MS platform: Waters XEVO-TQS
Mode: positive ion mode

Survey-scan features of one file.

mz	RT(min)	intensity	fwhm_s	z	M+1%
760.329	8.30	3.2e7	80	-	-
535.671	8.32	3.0e7	8	-	-
535.799	8.32	3.0e7	37	-	-
834.127	8.36	3.1e7	19	-	-
535.863	8.39	3.0e7	13	-	-
714.629	8.39	2.9e7	21	-	-
714.885	8.39	2.8e7	17	-	-
714.757	8.43	2.9e7	33	-	-
714.693	8.49	3.3e7	19	-	-
535.671	8.49	2.8e7	6	-	-
760.393	8.51	3.1e7	26	-	-
239.839	8.57	3.0e7	35	-	-
459.633	8.62	3.1e7	8	-	-
686.467	8.64	3.0e7	13	-	-
694.340	8.66	3.1e7	22	-	-
686.723	8.66	2.8e7	17	-	-
240.351	8.72	2.9e7	21	-	-
733.959	8.76	3.5e7	115	-	-
734.023	8.76	3.0e7	29	-	-
709.061	8.79	3.3e7	24	-	-
686.595	8.83	2.7e7	6	-	-
760.329	8.85	2.9e7	6	-	-
239.775	8.87	3.0e7	13	-	-
686.659	8.89	2.7e7	11	-	-
834.127	9.00	3.0e7	33	-	-
760.393	9.02	2.9e7	10	-	-
714.757	9.02	2.8e7	13	-	-
535.671	9.04	2.9e7	34	-	-
714.693	9.04	2.9e7	16	-	-
535.799	9.06	2.9e7	10	-	-
686.467	9.06	2.9e7	39	-	-
326.310	9.06	2.8e7	5	-	-
760.329	9.10	3.1e7	30	-	-
714.629	9.10	2.8e7	17	-	-
834.255	9.16	2.8e7	6	-	-
239.775	9.19	2.9e7	13	-	-
535.863	9.19	2.9e7	30	-	-
709.061	9.23	3.2e7	29	-	-
686.531	9.38	2.9e7	46	-	-
714.501	9.38	2.7e7	10	-	-
686.595	9.48	3.1e7	10	-	-
326.310	9.56	3.1e7	21	-	-
612.285	9.59	2.7e7	13	-	-
535.671	9.61	2.9e7	10	-	-
535.799	9.61	2.9e7	18	-	-
714.757	9.63	2.9e7	19	-	-
535.735	9.63	2.9e7	15	-	-
709.061	9.67	3.1e7	13	-	-
834.127	9.67	3.1e7	33	-	-
694.340	9.71	3.0e7	25	-	-
760.393	9.75	2.8e7	17	-	-
714.501	9.78	2.8e7	15	-	-
686.723	9.84	2.7e7	7	-	-
240.351	9.88	3.2e7	18	-	-
714.821	9.90	2.8e7	18	-	-
